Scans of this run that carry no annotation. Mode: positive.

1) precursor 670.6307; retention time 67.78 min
strong (>30%): 652.6841 539.6616 653.5020 607.7093
medium (5-30%): 635.6655 525.7604 614.5602 385.4359 341.3141 427.4648 523.5202 613.8655 538.6475 400.4087 612.6480 441.4943 397.2933 634.6057 369.3589 399.4599 553.6063 636.8039 572.7145 615.5828 440.5327 384.4233 339.4067 524.6548 234.1938 544.4971 371.4366 552.7314 428.6550 589.5168 590.7043 654.4009

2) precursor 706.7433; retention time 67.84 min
strong (>30%): 688.7114 689.7058
medium (5-30%): 648.7004 183.9502 670.7319 671.7288
weak (<5%): 646.7020 614.7158 398.3082 632.7714 643.7461 660.6985 674.7238 661.6858 594.7366 650.7227 340.2892 424.4834 339.2392 436.4869 324.3268 628.6276 580.5624 423.4747 672.8395 366.3812

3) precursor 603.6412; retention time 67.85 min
strong (>30%): 585.6135
medium (5-30%): 265.2494 567.5619 584.7087 519.5342 545.5648 561.6097 165.1598 435.4400 529.5626 393.3656 586.6062 321.2549 151.1686
weak (<5%): 477.5500 463.4155 351.3553 247.2014 309.3343 421.3666 179.2016 137.0791 547.5959 365.3596 141.0740 407.4807 449.4963 193.1385 149.0752 379.4574 207.2589 533.5830 267.2921 319.3387 543.4592 505.5799

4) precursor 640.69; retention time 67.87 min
strong (>30%): 622.6769
medium (5-30%): 605.6859 604.7293 623.6656 370.3035
weak (<5%): 500.5038 369.1515 285.2261 286.1985 584.5942 142.9972

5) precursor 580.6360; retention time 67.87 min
strong (>30%): 580.6372
medium (5-30%): 300.3253 324.3618 296.3305 328.3565 272.2942 562.6293 268.2993 352.3930 356.3880
weak (<5%): 300.2889 282.3149 272.2580 310.3461 95.0850 254.2841 338.3777 109.1007 97.1007 280.2987 123.1162 561.6150 252.2674 296.2935

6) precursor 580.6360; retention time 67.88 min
strong (>30%): 562.6526 300.3324 563.5966 520.6255 328.3675 272.2718
medium (5-30%): 356.4221 324.3864 519.5889 268.3047 481.5609 561.6642 548.5695 282.3293 545.5947 314.3195 301.3290 310.3318 482.5348

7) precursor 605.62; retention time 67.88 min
strong (>30%): 109.1008 95.0850 97.1007 123.1164 265.2517 111.1165 135.1165 137.1324 121.1008 587.6083
medium (5-30%): 149.1324 125.1319 267.2664 247.2415 165.1628 266.2563 191.1779 547.5782 167.1432 99.0799

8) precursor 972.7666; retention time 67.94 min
strong (>30%): 467.3839 439.3946
medium (5-30%): 483.3846 609.5147 814.6643 383.2315 437.4208 796.6985 355.2608 637.5251 465.3665 353.2213 830.6536 938.8019 770.7531 399.2905 954.9080 381.1971 557.3719 495.4807 438.4078 671.4854 858.6777
weak (<5%): 515.3557 672.5765 692.5271 579.5234 511.3911 227.1517 415.2448 411.3996 327.3101 653.5620 397.3716 525.4651 455.4374

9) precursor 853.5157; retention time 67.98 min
strong (>30%): 479.4850 836.5100 835.8774
medium (5-30%): 795.8138 794.6773 834.9590 793.6379
weak (<5%): 184.0245 580.5847 797.8730 817.9758 821.7653 475.2991 765.9075 825.9850

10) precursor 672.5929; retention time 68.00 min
strong (>30%): 284.3433 420.3503
medium (5-30%): 654.7858 402.4050 655.7448
weak (<5%): 149.9970 614.7152 653.9890 613.8099 609.6777

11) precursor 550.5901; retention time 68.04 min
strong (>30%): 532.6632 533.6688
medium (5-30%): 296.3675 294.3325
weak (<5%): 298.3108

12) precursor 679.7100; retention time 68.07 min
strong (>30%): 662.8421 661.8126 660.8260

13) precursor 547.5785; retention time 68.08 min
strong (>30%): 529.5887 530.5599
medium (5-30%): 306.3228 151.1332 393.3683 193.1682 463.5219 296.3309 379.3559 307.3521 435.4369 123.0390 165.2021 337.4024 309.2845 137.1675 365.4311 477.5546 351.4049 449.5109 179.1823 403.4077 491.5026 125.0928 323.3501 267.2322
weak (<5%): 518.6050 153.1298 265.3228 139.0851 511.5200 210.2328 528.5194 249.2568 308.3466 225.2668

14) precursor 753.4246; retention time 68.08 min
strong (>30%): 641.5040 697.5641
medium (5-30%): 696.5554 585.4406 640.4891
weak (<5%): 109.1008 123.1165 95.0850 340.0040

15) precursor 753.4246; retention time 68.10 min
strong (>30%): 697.6436 696.7000
medium (5-30%): 379.3430 641.5610 735.7669
weak (<5%): 736.5530 734.8555 361.3721 695.7375 340.0005 392.3563

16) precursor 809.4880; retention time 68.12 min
strong (>30%): 435.4464 417.4156
medium (5-30%): 792.2498 340.0264
weak (<5%): 753.6689 436.0997

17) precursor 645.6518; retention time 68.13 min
strong (>30%): 645.6449 109.1008 123.1166 137.1323 95.0851
medium (5-30%): 97.1007 111.1165 151.1479 165.1633 183.1377 627.6433 155.1065 113.0593 125.1323 179.1791 121.1008 165.1270 135.1166 141.0907 207.1739 149.1322 137.0960 179.1428 163.1479 193.1945 189.1631 221.1892 207.2101 123.0802 151.1115 107.0853 225.1842 249.2204 161.1320 587.6119 603.6423

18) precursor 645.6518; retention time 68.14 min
strong (>30%): 627.6761
medium (5-30%): 505.5472 463.4523 609.6583 561.5656 519.5355 491.4794 477.5200 449.4289 547.5447 393.4517 435.4408 421.4251 533.5386 407.3878 589.6086 575.5722 379.3689 351.3257 365.3316 337.2917 587.6514 309.2950
weak (<5%): 323.2710 529.5797 543.5562 599.6936 165.1427 295.2728 281.2293 501.5301 473.5070 487.5074 389.3719 333.3497 569.6198

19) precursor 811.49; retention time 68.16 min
strong (>30%): 436.4913 435.4984 418.4865 437.4515 417.4828
medium (5-30%): 793.6759 419.4858 339.9897 792.9502 794.5098 341.0197
weak (<5%): 341.9951 184.0274 754.8245 753.8410

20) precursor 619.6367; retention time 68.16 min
strong (>30%): 109.1008 95.0850 123.1166 97.1007 111.1165 137.1322 121.1008
medium (5-30%): 107.0851 135.1165 149.1317 151.1477 163.1474 99.0800 139.1112 587.6242 601.6295 125.1321 558.6003 111.0798 602.6243 125.0960 114.0913 368.3877 268.2998 154.1212 177.1634 591.6263 350.3053 600.6009 181.1656 127.1112 171.1486 137.0963 113.0963 338.3770 93.0695

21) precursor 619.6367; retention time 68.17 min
strong (>30%): 601.6332 619.6399
medium (5-30%): 561.6241 583.6578 602.5938 600.7560 577.6479 587.6085
weak (<5%): 559.6192 569.6039 282.3224 352.4271 563.6584 535.5736 521.5664 562.6373 335.3889 558.7397 479.5006 493.5802 191.1774 296.3054

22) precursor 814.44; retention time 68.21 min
strong (>30%): 814.4402
medium (5-30%): 795.8819 629.5883 797.7000 796.8146 184.0535 547.5705 543.4967 521.4845
weak (<5%): 502.4415 437.4212 476.4454 779.6614 419.4385 569.6031 392.3387 777.8499 673.8608 420.4870 753.8727 435.3596 778.8148 754.9516 474.4825 418.4745 439.4491 475.5184 755.8350 519.5983 311.3332 769.8855 768.9902 545.5771 767.8147 341.2428 725.8152

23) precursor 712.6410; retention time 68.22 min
strong (>30%): 495.5132 467.4807 439.4532
medium (5-30%): 523.5443
weak (<5%): 468.2128 496.1583

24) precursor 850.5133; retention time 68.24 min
strong (>30%): 832.8971 794.7731 815.8749 577.6197 833.6609 832.0075 551.5869 184.0932
medium (5-30%): 549.5320 576.5308 467.4214 493.4805 495.5027 792.8543 535.5017 814.9611 633.8005 661.7971 709.7606 625.6078 751.7797 521.5243 793.7587 537.6675 665.4865 565.5720 791.7623 708.5512 563.6630 593.5538 587.6320 834.3626 820.9122 579.7204 738.3603 768.6956

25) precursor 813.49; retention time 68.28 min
strong (>30%): 184.0728
medium (5-30%): 163.8682 111.1162 93.8673 152.9149 289.2287 189.9641 178.0874
weak (<5%): 146.0604 158.0446

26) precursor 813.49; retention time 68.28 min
strong (>30%): 795.8475 436.4917 796.5329 419.5055 184.0575 794.9989 435.4921
medium (5-30%): 342.0724 439.5325 777.9544 628.5711 753.8799 672.8865 777.1580 756.0090 349.3778 767.8692 343.1536 341.1037
weak (<5%): 757.8578 475.5157 653.9148 514.3980 627.6198 725.9271 782.1232 778.9666 207.7779 265.2567 674.8798 797.9484 474.5084 737.8981 308.3514 609.5262 629.7382

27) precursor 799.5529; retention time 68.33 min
strong (>30%): 781.8170
medium (5-30%): 780.8593 739.7617 763.7843 753.8089 547.4070 741.7424 782.7661
weak (<5%): 743.7835 738.8790 754.8766 683.8330 184.0814 658.6774 740.7004 725.8044 571.6185 671.6672 711.9272 755.8400 699.6760 669.8943

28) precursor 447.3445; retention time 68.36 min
strong (>30%): 289.0664 141.1029
medium (5-30%): 307.1521 85.0761 99.1108 149.1030

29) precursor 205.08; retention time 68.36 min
strong (>30%): 106.8782 90.0795 102.0650

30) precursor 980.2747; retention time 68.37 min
strong (>30%): 221.0839 149.0446 281.0504 341.0169 299.0612 355.0700 225.0427 359.0284 415.0358 356.0705
medium (5-30%): 343.0157 283.0480 342.0169 239.0945 357.0670 285.0089 282.0506 301.0568 147.0652 222.0842 417.0336 361.0252 300.0614 360.0274 416.0367 429.0898 431.0845 266.9991 167.0549 400.9839 207.0328 227.0374 226.0417 344.9756 223.0807 240.0950

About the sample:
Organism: Homo sapiens
MS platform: LTQ Orbitrap Velos
This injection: material: primary human microvascular endothelial cells; time: 36 h; method: lipidomics, positive mode, HSS T3 column, LTQ Orbitrap Velos; treatment: icMERS-CoV infection; extract: MPLEx chloroform phase (lipids)
Project: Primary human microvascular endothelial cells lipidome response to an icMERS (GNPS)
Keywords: omics, lipidomics, MERS-CoV
